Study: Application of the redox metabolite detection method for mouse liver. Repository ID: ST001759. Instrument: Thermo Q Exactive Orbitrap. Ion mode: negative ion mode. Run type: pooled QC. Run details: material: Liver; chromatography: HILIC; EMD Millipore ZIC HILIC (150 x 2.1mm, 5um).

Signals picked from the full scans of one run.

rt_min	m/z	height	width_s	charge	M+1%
4.64	728.998	5.5e4	17	-	-
4.64	123.009	4.4e4	32	-	-
4.66	246.018	4.7e4	24	-	-
4.67	101.061	2.2e5	27	-	-
4.67	384.976	1.8e5	20	-	-
4.67	394.945	1.7e5	12	-	-
4.67	395.009	5.1e4	5	-	-
4.67	230.020	4.6e4	6	-	-
4.67	394.916	4.4e4	5	-	-
4.67	187.109	4.2e4	11	-	-
4.67	499.972	3.8e4	12	-	-
4.67	262.153	3.8e4	26	-	-
4.69	365.993	3.9e4	23	-	-
4.69	129.019	4.0e5	48	-	-
4.69	394.988	2.5e5	5	-	-
4.69	728.000	1.3e5	20	-	-
4.69	425.990	6.0e4	18	-	-
4.69	270.252	4.4e4	9	-	-
4.69	241.145	4.4e4	6	-	-
4.69	255.033	3.6e4	3	-	-
4.69	221.183	3.6e4	8	-	-
4.72	112.986	3.6e5	42	-	-
4.72	135.045	8.4e4	226	-	-
4.72	761.972	6.7e4	20	-	-
4.72	98.025	6.3e4	277	-	-
4.72	288.918	5.2e4	27	-	-
4.74	257.240	4.3e4	9	-	-
4.74	87.045	1.9e5	149	-	-
4.74	112.052	6.4e4	18	-	-
4.77	114.936	1.0e5	6	-	-
4.77	154.088	6.8e4	155	-	-
4.77	115.004	6.7e4	39	-	-
4.77	163.040	4.1e4	24	-	-
4.77	846.593	3.7e4	24	-	-
4.79	153.092	4.2e4	44	-	-
4.79	337.205	4.0e4	3	-	-
4.79	201.113	3.7e4	9	-	-
4.79	185.009	3.6e4	20	-	-
4.79	411.123	3.6e4	20	-	-
4.82	607.063	5.9e4	14	-	-
4.82	137.967	4.1e4	164	-	-
4.82	834.905	3.8e4	20	-	-
4.84	165.075	2.8e5	21	-	-
4.84	196.029	4.9e4	23	-	-
4.87	121.029	4.4e5	6	-	-
4.87	428.933	3.7e4	20	-	-
4.87	199.134	3.6e4	32	-	-
4.89	411.110	4.6e4	21	-	-
4.89	197.032	1.0e5	47	-	-
4.89	147.045	9.5e4	18	-	-
4.89	683.003	4.6e4	12	1	33
4.91	495.118	5.2e4	11	-	-
4.91	555.239	4.5e4	17	-	-
4.92	174.099	1.9e5	23	-	-
4.92	223.029	7.0e4	42	-	-
4.92	569.255	6.0e4	15	1	31
4.94	425.014	4.7e4	17	-	-
4.94	265.044	3.7e5	20	1	10
4.94	90.028	2.3e5	6	-	-
4.94	306.058	1.1e5	20	-	-
4.94	487.132	1.1e5	12	1	25
4.94	279.039	8.5e4	15	-	-
4.94	408.142	6.7e4	12	-	-
4.94	509.218	6.1e4	18	1	39
4.97	364.991	4.6e5	3	1	11
4.97	335.017	1.1e5	3	-	-
4.97	181.992	5.1e4	11	-	-
4.97	277.944	4.0e4	5	-	-
4.97	154.015	3.6e4	21	-	-
4.99	305.037	1.0e5	17	-	-
4.99	254.698	1.0e5	39	-	-
5.02	341.080	6.0e4	8	-	-
5.02	425.060	3.8e4	27	-	-
5.02	180.989	3.8e4	35	-	-
5.02	221.182	3.6e4	6	-	-
5.05	89.022	1.9e5	6	-	-
5.05	201.058	8.1e4	11	-	-
5.05	89.047	5.0e4	8	-	-
5.05	189.004	4.6e4	24	-	-
5.07	221.012	1.9e5	5	-	-
5.07	583.015	1.3e5	3	1	25
5.07	444.090	5.9e4	11	-	-
5.07	305.212	4.9e4	31	-	-
5.07	196.011	3.9e4	60	-	-
5.10	89.015	4.5e4	8	-	-
5.10	201.113	4.3e4	9	-	-
5.10	257.995	4.0e4	6	-	-
5.10	233.191	3.7e4	9	-	-
5.12	213.186	9.6e4	284	-	-
5.12	173.082	4.4e4	11	-	-
5.12	245.030	3.6e4	9	-	-
5.15	396.971	2.1e5	15	-	-
5.15	205.160	1.2e5	99	-	-
5.15	116.960	4.9e4	200	-	-
5.15	255.032	4.5e4	5	-	-
5.15	294.180	4.3e4	11	-	-
5.16	431.587	4.7e4	18	-	-
5.17	121.029	4.3e5	20	-	-
5.17	146.025	7.0e4	281	-	-
5.17	157.051	3.7e4	24	-	-
